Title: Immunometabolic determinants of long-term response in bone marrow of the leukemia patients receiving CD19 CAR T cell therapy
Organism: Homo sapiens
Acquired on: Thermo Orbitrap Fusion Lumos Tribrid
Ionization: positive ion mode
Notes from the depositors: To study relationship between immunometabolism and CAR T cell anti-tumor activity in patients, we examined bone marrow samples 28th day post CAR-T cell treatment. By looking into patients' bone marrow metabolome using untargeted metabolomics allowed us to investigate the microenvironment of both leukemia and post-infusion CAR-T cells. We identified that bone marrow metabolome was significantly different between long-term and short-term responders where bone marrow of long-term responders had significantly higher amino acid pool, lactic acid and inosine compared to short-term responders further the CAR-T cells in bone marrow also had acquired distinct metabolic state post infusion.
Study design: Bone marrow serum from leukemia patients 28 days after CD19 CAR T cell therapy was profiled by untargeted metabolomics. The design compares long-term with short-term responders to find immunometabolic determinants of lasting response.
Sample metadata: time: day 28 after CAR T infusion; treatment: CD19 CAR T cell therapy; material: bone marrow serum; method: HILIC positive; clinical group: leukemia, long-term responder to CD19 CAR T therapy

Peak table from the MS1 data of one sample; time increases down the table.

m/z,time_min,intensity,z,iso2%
354.3367,3.41,2.0e5,-,-
144.9822,3.43,1.4e6,-,-
395.2063,3.43,2.9e5,-,-
272.1502,3.43,2.1e5,-,-
137.0458,3.44,8.0e5,-,-
191.0815,3.44,3.5e5,-,-
115.0753,3.44,2.0e5,-,-
730.5379,3.45,1.6e6,-,-
768.5527,3.45,3.5e5,-,-
162.0761,3.45,3.0e5,-,-
663.4534,3.46,4.7e5,-,-
250.0253,3.46,3.8e5,-,-
106.0862,3.46,2.8e5,-,-
322.2953,3.46,2.4e5,-,-
707.5411,3.47,2.5e5,-,-
107.0855,3.47,2.0e5,-,-
198.1852,3.48,2.6e5,-,-
344.2794,3.48,1.9e5,-,-
178.2879,3.49,1.3e6,-,-
125.0709,3.49,1.1e6,1,-
186.1125,3.49,1.0e6,-,-
114.0913,3.49,9.5e5,-,-
338.1576,3.49,3.1e5,-,-
207.1239,3.49,2.9e5,-,-
462.2028,3.49,2.7e5,-,-
397.9629,3.49,2.3e5,-,-
191.1431,3.49,2.2e5,-,-
286.0978,3.49,2.0e5,-,-
291.1262,3.49,1.8e5,-,-
178.0711,3.50,2.1e5,-,-
766.5350,3.50,1.9e5,-,-
700.5272,3.51,3.0e5,-,-
267.1422,3.51,2.8e5,-,-
280.1544,3.52,3.8e5,-,-
177.0910,3.52,2.6e5,-,-
128.0706,3.52,2.4e5,-,-
95.0603,3.53,9.7e5,-,-
431.1031,3.53,4.5e5,-,-
764.5212,3.53,3.9e5,1,-
289.2569,3.53,3.2e5,-,-
575.2559,3.53,3.0e5,-,-
218.1540,3.53,2.8e5,-,-
283.1751,3.53,2.6e5,-,-
675.5429,3.53,2.5e5,-,-
247.0884,3.53,2.0e5,-,-
468.3891,3.53,1.8e5,-,-
174.1125,3.53,1.8e5,-,-
336.3262,3.54,3.1e5,-,-
704.5219,3.54,3.1e5,-,-
283.0786,3.54,2.1e5,-,-
301.0895,3.54,2.1e5,-,-
150.0994,3.54,2.0e5,-,-
266.1655,3.55,8.5e5,-,-
352.3210,3.55,5.5e5,-,-
706.5374,3.55,5.4e5,-,-
740.5218,3.55,4.3e5,1,-
295.1372,3.55,3.2e5,-,-
163.0502,3.55,2.5e5,-,-
198.1488,3.55,2.2e5,-,-
125.0903,3.55,1.8e5,-,-
283.1038,3.56,9.5e5,-,-
547.3581,3.56,3.2e5,-,-
125.0709,3.57,1.1e6,-,-
114.0661,3.57,1.1e6,-,-
485.2573,3.57,2.1e5,-,-
95.0603,3.58,1.2e6,-,-
156.1131,3.58,5.8e5,-,-
221.0922,3.58,5.0e5,-,-
264.1429,3.58,4.0e5,-,-
97.0648,3.58,2.8e5,-,-
210.0091,3.58,2.3e5,-,-
152.0648,3.58,2.2e5,-,-
97.0760,3.59,7.4e5,-,-
350.1577,3.59,3.8e5,-,-
526.2923,3.59,2.1e5,-,-
379.1745,3.59,1.9e5,-,-
242.2116,3.59,1.9e5,-,-
180.1019,3.59,1.8e5,-,-
271.0143,3.60,4.1e5,-,-
263.1280,3.60,3.3e5,-,-
303.1205,3.60,2.5e5,-,-
208.9987,3.61,1.8e5,-,-
229.0038,3.62,1.2e6,-,-
502.2925,3.62,2.4e5,-,-
537.1913,3.62,2.3e5,-,-
390.0764,3.62,2.0e5,-,-
266.1386,3.63,1.4e6,-,-
496.2971,3.63,3.9e5,-,-
264.1463,3.63,3.8e5,-,-
281.1388,3.63,3.5e5,-,-
496.3054,3.63,3.0e5,-,-
542.3221,3.64,2.8e5,-,-
162.0549,3.64,2.4e5,-,-
212.1645,3.64,2.2e5,-,-
229.1992,3.64,2.0e5,-,-
138.0913,3.65,3.7e5,-,-
362.1573,3.66,3.2e5,-,-
332.1491,3.66,2.0e5,-,-
91.0542,3.67,4.7e5,-,-
148.0604,3.67,4.3e5,-,-
